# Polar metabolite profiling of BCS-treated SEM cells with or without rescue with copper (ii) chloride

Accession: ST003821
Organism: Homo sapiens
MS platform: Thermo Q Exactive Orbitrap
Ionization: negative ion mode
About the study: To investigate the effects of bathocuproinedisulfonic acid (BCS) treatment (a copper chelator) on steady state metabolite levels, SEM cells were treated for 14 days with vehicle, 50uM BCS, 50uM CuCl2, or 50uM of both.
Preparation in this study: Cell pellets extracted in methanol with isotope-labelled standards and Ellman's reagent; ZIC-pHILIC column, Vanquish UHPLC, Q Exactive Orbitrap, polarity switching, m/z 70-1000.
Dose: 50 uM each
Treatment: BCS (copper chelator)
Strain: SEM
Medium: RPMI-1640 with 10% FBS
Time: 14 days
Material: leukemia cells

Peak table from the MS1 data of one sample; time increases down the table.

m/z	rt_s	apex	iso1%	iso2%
303.053	426	5.5e5	-	-
288.975	426	5.3e5	-	-
732.989	426	5.0e5	-	-
301.057	426	5.0e5	-	-
291.053	426	4.8e5	-	-
257.011	426	4.6e5	-	-
782.950	426	4.1e5	-	-
386.973	426	4.1e5	-	-
331.068	426	4.0e5	-	-
91.249	426	3.9e5	-	-
378.988	426	3.9e5	-	-
297.026	426	3.9e5	-	-
81.002	426	3.4e5	-	-
229.959	426	3.0e5	-	-
152.035	426	2.9e5	-	-
315.072	426	2.8e5	-	-
242.024	426	2.7e5	-	-
303.072	426	2.7e5	-	-
369.064	426	2.6e5	-	-
291.008	426	2.4e5	-	-
230.037	426	2.3e5	-	-
273.073	426	2.3e5	-	-
331.042	426	2.3e5	-	-
349.078	426	2.1e5	-	-
309.985	426	1.9e5	-	-
347.063	426	1.9e5	-	-
201.113	426	1.8e5	-	-
400.072	426	1.8e5	-	-
306.027	426	1.7e5	-	-
397.059	426	1.7e5	-	-
490.905	426	1.6e5	-	-
122.995	426	1.4e5	-	-
338.974	426	1.3e5	-	-
605.037	427	1.7e6	29	-
293.051	427	1.5e6	12	-
525.008	427	7.7e5	22	65
336.065	427	5.3e5	-	-
368.984	427	3.6e5	-	-
301.038	427	3.5e5	-	-
313.057	427	2.6e5	-	-
376.984	427	1.7e5	-	-
623.050	427	1.0e5	-	-
329.052	428	1.5e6	17	-
159.011	428	1.4e6	-	-
205.035	428	1.2e6	-	-
277.057	428	1.0e6	18	-
153.056	428	7.3e5	-	-
247.046	428	7.2e5	-	-
83.014	428	6.6e5	-	-
73.029	428	6.5e5	-	-
199.025	428	6.2e5	-	-
122.007	428	5.8e5	-	-
289.038	428	5.7e5	-	-
213.041	428	5.2e5	-	-
111.045	428	4.9e5	-	-
112.012	428	4.4e5	-	-
153.019	428	4.4e5	-	-
139.040	428	4.4e5	-	-
221.067	428	3.9e5	-	-
116.035	428	3.9e5	-	-
153.067	428	3.8e5	-	-
142.015	428	3.3e5	-	-
155.046	428	2.7e5	-	-
134.049	428	2.6e5	-	-
371.064	428	2.5e5	-	-
203.056	428	2.5e5	-	-
211.025	428	2.5e5	-	-
237.062	428	2.4e5	-	-
108.003	428	2.4e5	-	-
615.022	428	2.3e5	-	-
233.067	428	2.1e5	-	-
251.004	428	2.1e5	-	-
325.038	428	2.0e5	-	-
651.092	428	1.9e5	-	-
355.067	428	1.8e5	-	-
307.067	428	1.6e5	-	-
242.067	428	1.6e5	-	-
394.753	428	1.5e5	-	-
345.047	428	1.5e5	-	-
452.040	428	1.5e5	-	-
488.991	428	1.4e5	-	-
377.053	428	1.2e5	-	-
291.161	428	1.2e5	-	-
415.052	429	1.4e6	19	-
365.029	429	8.8e5	-	-
516.995	429	5.0e5	-	-
273.061	429	4.8e5	-	-
317.033	429	4.4e5	-	-
299.041	429	3.6e5	-	-
261.980	429	1.3e5	-	-
534.993	429	1.1e5	-	-
317.052	429	1.9e6	13	-
229.035	429	1.8e6	-	-
607.034	429	1.8e6	30	14
124.988	429	1.7e6	-	-
169.051	429	1.5e6	-	-
150.002	429	1.5e6	-	-
117.019	429	1.4e6	-	-
359.062	429	1.0e6	15	-
399.069	429	9.7e5	-	-
